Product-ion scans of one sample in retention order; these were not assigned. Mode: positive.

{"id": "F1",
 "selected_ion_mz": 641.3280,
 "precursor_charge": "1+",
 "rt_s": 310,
 "m_z": [202.0842,212.0660,213.0686,224.0661,225.0694,315.1677,316.1711,337.1498,338.1527,349.1507,641.3276],
 "RelativeIntensity": [1,37,1,100,6,18,1,58,5,10,2]}

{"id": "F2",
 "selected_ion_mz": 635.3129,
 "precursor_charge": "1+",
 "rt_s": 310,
 "m_z": [164.0475,180.1023,206.0492,224.0598,236.0592,242.0698,254.0703,269.9063,299.9114,315.1679,331.1358,332.1408,343.1410,349.1438,350.1469,361.1440,367.1539,372.1596,385.1453,456.2212,510.2304,570.4017,635.3149],
 "RelativeIntensity": [2,5,2,22,2,6,4,1,1,1,20,2,9,100,7,2,27,2,6,9,10,1,2]}

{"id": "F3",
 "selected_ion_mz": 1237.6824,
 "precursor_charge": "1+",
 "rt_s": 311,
 "m_z": [91.9129,96.9555,148.0733,202.0838,212.0661,224.0665,230.8567,315.1673,327.1685,337.1512,338.1542,349.1494,736.3181,826.0035],
 "RelativeIntensity": [8,5,7,62,29,90,6,100,37,70,7,7,7,7]}

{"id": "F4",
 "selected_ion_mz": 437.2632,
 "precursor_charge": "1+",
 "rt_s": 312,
 "m_z": [74.0849,107.9669,276.3397,437.2631],
 "RelativeIntensity": [3,14,4,100]}

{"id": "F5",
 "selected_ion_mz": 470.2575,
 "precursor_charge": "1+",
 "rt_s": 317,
 "m_z": [60.0886,80.9482,95.0855,109.1013,121.1014,248.7217,379.1935,429.2318,430.2363,447.2420,448.2447],
 "RelativeIntensity": [2,11,2,2,2,2,2,38,3,100,16]}

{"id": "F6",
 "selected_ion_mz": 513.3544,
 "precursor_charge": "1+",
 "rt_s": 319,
 "m_z": [92.1083,147.1240,153.8114,395.2303,413.2368,431.2472,432.2499,449.2576,453.8147,467.2694,513.3596],
 "RelativeIntensity": [4,4,4,7,58,86,9,35,5,30,100]}

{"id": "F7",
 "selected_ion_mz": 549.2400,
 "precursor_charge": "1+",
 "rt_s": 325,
 "m_z": [232.2263,413.2662,414.2699,435.2477],
 "RelativeIntensity": [5,91,20,100]}

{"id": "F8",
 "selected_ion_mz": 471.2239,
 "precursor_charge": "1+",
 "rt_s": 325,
 "m_z": [80.9480,91.9117,109.1014,121.0849,121.1014,123.1171,227.1775,271.2811,413.2675,420.3374,429.2295,435.2484,436.2495,447.2402,448.2464,465.2517,466.2547,471.2293],
 "RelativeIntensity": [61,2,2,2,2,2,1,2,10,2,6,100,12,20,7,9,7,2]}

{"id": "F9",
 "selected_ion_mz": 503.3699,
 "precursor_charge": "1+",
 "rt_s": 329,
 "m_z": [65.9885,67.0545,165.0887,202.8088,435.2505,503.3706],
 "RelativeIntensity": [4,4,5,6,29,100]}

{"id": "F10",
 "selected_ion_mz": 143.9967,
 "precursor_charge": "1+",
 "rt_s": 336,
 "m_z": [56.9653,60.9582,62.9295,70.0130,79.0182,84.9599,88.0233,91.9129,97.0075,102.9705,103.0539,103.9557,120.0236,120.9652,120.9811,121.9663,122.0194,125.9857,128.0624],
 "RelativeIntensity": [7,6,15,21,100,75,35,2,4,15,2,8,11,2,2,95,35,2,3]}

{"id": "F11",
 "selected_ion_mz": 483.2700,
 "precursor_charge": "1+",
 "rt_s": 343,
 "m_z": [53.0153,61.0787,242.1936,298.1556,437.2653,438.2661],
 "RelativeIntensity": [6,5,6,8,100,8]}

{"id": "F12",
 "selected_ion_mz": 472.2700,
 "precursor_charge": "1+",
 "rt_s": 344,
 "m_z": [80.9481,121.1013,413.2372,414.2402,431.2480,432.2524,437.2638,449.2580,449.3077,450.2600,467.2701],
 "RelativeIntensity": [100,1,12,2,18,2,11,27,1,4,4]}

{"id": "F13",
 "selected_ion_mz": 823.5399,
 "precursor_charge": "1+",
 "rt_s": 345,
 "m_z": [91.8713,121.9891,277.0610,295.2332,395.2259,413.2374,414.2357,431.2481,432.2521,449.2576,450.2607,467.2690,510.5673],
 "RelativeIntensity": [2,3,3,3,9,41,4,70,3,100,6,12,3]}

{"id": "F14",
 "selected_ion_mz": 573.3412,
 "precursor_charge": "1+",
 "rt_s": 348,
 "m_z": [146.0576,148.0735,202.0840,203.0864,281.1626,315.1677,316.1711,327.1689,523.5109,573.3434],
 "RelativeIntensity": [19,26,100,3,3,57,5,27,2,9]}

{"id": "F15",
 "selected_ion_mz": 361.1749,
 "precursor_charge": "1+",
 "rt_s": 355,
 "m_z": [62.9821,321.1823,343.1647,361.1755],
 "RelativeIntensity": [4,42,19,100]}

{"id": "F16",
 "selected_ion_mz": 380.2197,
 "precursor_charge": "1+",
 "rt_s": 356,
 "m_z": [154.8029,154.9343,283.1725,321.1827,322.1862,339.1936],
 "RelativeIntensity": [2,2,3,100,13,39]}

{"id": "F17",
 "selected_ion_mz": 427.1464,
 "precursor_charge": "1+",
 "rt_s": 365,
 "m_z": [69.0702,91.9110,95.0855,109.1014,121.1014,135.1179,147.1169,149.0965,193.8655,227.2784,359.1602,360.1641],
 "RelativeIntensity": [2,2,2,2,2,2,2,11,2,2,100,10]}

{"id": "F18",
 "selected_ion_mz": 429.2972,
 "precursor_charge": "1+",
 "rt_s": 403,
 "m_z": [95.0856,109.1008,149.0963,429.2975],
 "RelativeIntensity": [1,1,22,100]}

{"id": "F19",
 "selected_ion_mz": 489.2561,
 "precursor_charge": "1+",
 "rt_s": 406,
 "m_z": [50.9071,56.9733,63.0670,90.9768,91.9107,163.8683,421.2701,422.2700,474.2256,489.2590],
 "RelativeIntensity": [4,4,6,24,6,6,100,12,8,21]}

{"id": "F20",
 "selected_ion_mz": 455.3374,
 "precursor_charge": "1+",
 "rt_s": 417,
 "m_z": [91.9111,115.0366,220.7792,303.0959,311.0692,311.8495,363.2882,455.3350],
 "RelativeIntensity": [2,45,2,2,2,2,2,100]}

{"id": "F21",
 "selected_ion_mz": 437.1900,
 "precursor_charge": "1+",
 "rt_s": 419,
 "m_z": [127.0078,176.0853,305.0984,307.1145,373.1431,391.1573,396.1617,414.1725,415.1768],
 "RelativeIntensity": [4,7,6,34,6,6,20,100,7]}

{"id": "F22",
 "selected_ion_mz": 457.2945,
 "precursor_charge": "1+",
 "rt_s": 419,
 "m_z": [66.9399,109.1019,115.0367,116.0401,121.1012,158.8748,166.0993,364.2886,411.3644,457.2922],
 "RelativeIntensity": [2,3,74,12,2,2,2,3,2,100]}

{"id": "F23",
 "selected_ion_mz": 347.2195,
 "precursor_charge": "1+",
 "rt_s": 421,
 "m_z": [64.9780,80.9481,90.9769,92.0268,151.0754,274.2215,278.2624,347.2205],
 "RelativeIntensity": [8,11,11,6,14,7,7,100]}

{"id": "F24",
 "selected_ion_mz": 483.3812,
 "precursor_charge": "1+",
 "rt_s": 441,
 "m_z": [64.9780,86.0111,90.9766,193.1204,269.1836,313.2509,331.2600,332.0909,332.7724,348.4237,373.0840,435.6609],
 "RelativeIntensity": [26,24,36,46,21,30,100,29,23,23,26,25]}

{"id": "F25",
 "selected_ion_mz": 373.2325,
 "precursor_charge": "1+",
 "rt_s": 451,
 "m_z": [77.9436,88.8637,149.0953,191.0292,331.2263,333.1518,373.2329],
 "RelativeIntensity": [4,4,5,7,5,16,100]}

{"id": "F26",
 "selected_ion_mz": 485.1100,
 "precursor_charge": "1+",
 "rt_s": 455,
 "m_z": [64.9778,86.9124,91.9114,142.1298,457.9613,485.1126],
 "RelativeIntensity": [4,3,3,3,3,100]}

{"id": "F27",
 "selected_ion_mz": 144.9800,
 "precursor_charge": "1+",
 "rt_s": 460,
 "m_z": [62.9295,100.1121,103.9556,121.9662,122.9698,144.9823],
 "RelativeIntensity": [18,2,10,100,1,5]}

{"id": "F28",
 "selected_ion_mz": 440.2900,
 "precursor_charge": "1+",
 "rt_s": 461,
 "m_z": [90.9765,109.1014,186.0641,201.1654,229.1858,277.2144,373.2343,440.2837],
 "RelativeIntensity": [10,9,9,5,5,19,5,100]}

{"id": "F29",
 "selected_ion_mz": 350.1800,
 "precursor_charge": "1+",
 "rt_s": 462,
 "m_z": [59.9275,72.9375,90.9477,128.9641,226.9731,255.0667,305.1194,307.1350,308.1385,309.1501,310.1524,325.1454,327.1614,328.1639,350.1767],
 "RelativeIntensity": [3,4,3,4,3,3,12,53,3,100,5,7,95,7,5]}

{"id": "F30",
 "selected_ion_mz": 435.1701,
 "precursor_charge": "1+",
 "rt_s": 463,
 "m_z": [59.9050,63.0635,90.9767,97.1345,112.9996,169.0265,299.1961,417.3379],
 "RelativeIntensity": [7,6,30,8,10,11,100,12]}

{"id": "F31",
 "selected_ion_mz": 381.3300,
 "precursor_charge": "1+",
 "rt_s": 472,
 "m_z": [52.0408,70.9637,129.0484,145.0428,155.1893,168.8965,213.2118,286.9197,323.2546,328.0680,357.3701,381.3299],
 "RelativeIntensity": [5,7,22,25,7,7,7,7,7,8,7,100]}

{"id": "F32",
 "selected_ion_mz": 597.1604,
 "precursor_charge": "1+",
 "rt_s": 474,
 "m_z": [55.8951,90.9768,158.9639,300.2386,325.2119,326.2130,333.3833,538.4561],
 "RelativeIntensity": [4,38,14,5,100,7,4,4]}

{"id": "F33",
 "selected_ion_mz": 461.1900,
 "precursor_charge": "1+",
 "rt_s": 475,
 "m_z": [69.0704,81.0703,90.9766,95.0858,149.0963,165.0911,166.0947,325.2112,326.2149,442.3417],
 "RelativeIntensity": [1,1,16,1,1,12,6,100,9,1]}

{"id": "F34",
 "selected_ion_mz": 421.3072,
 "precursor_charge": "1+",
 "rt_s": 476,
 "m_z": [66.8848,70.0657,70.8764,80.9483,82.9076,90.9768,91.9111,156.8421,158.9647,216.9248,226.9505,268.8216,305.8585,394.6552,421.3077],
 "RelativeIntensity": [5,10,6,24,5,42,8,6,24,9,7,5,5,6,100]}

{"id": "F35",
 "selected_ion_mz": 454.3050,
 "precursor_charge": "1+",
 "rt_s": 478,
 "m_z": [83.0209,97.8765,158.0331,295.6795,319.2597,365.6956,454.3013],
 "RelativeIntensity": [5,5,7,7,9,6,100]}

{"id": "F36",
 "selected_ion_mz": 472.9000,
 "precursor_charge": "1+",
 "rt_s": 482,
 "m_z": [57.9554,64.9778,86.9541,90.9768,91.9760,125.9464,200.9521],
 "RelativeIntensity": [6,100,6,14,7,8,89]}

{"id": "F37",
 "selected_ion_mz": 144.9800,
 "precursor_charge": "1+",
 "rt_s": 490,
 "m_z": [62.9295,100.1121,103.9555,121.9662,122.9695,144.9820],
 "RelativeIntensity": [18,2,12,100,1,6]}

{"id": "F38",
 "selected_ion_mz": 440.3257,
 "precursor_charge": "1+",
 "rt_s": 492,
 "m_z": [51.0809,90.9767,91.0748,109.9281,119.8733,158.0338,238.8147,257.3101,305.2838,440.3257],
 "RelativeIntensity": [2,13,3,3,3,21,3,2,4,100]}

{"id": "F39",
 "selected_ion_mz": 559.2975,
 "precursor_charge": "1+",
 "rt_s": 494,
 "m_z": [50.0430,81.8899,90.9768,108.9370,188.8493,218.9201,237.1861,341.2430,491.3098,492.3156,513.2936],
 "RelativeIntensity": [4,4,6,3,3,4,4,21,100,15,5]}

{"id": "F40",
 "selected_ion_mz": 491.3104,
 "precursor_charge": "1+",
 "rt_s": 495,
 "m_z": [57.0703,72.9698,90.9764,91.9117,124.1431,218.8227,271.1138,341.2426,342.2450,491.3108],
 "RelativeIntensity": [3,1,2,2,1,1,1,24,5,100]}

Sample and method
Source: Rattus norvegicus
Acquired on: Q Exactive
Preparation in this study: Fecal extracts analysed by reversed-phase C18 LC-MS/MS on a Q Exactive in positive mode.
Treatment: control diet
Material: feces
Setting: normal light-dark cycle
Title: ONR Primary - Rat - fecal
Keywords: ONR, Stool, metabolomics, sleep, GNPS
Accession: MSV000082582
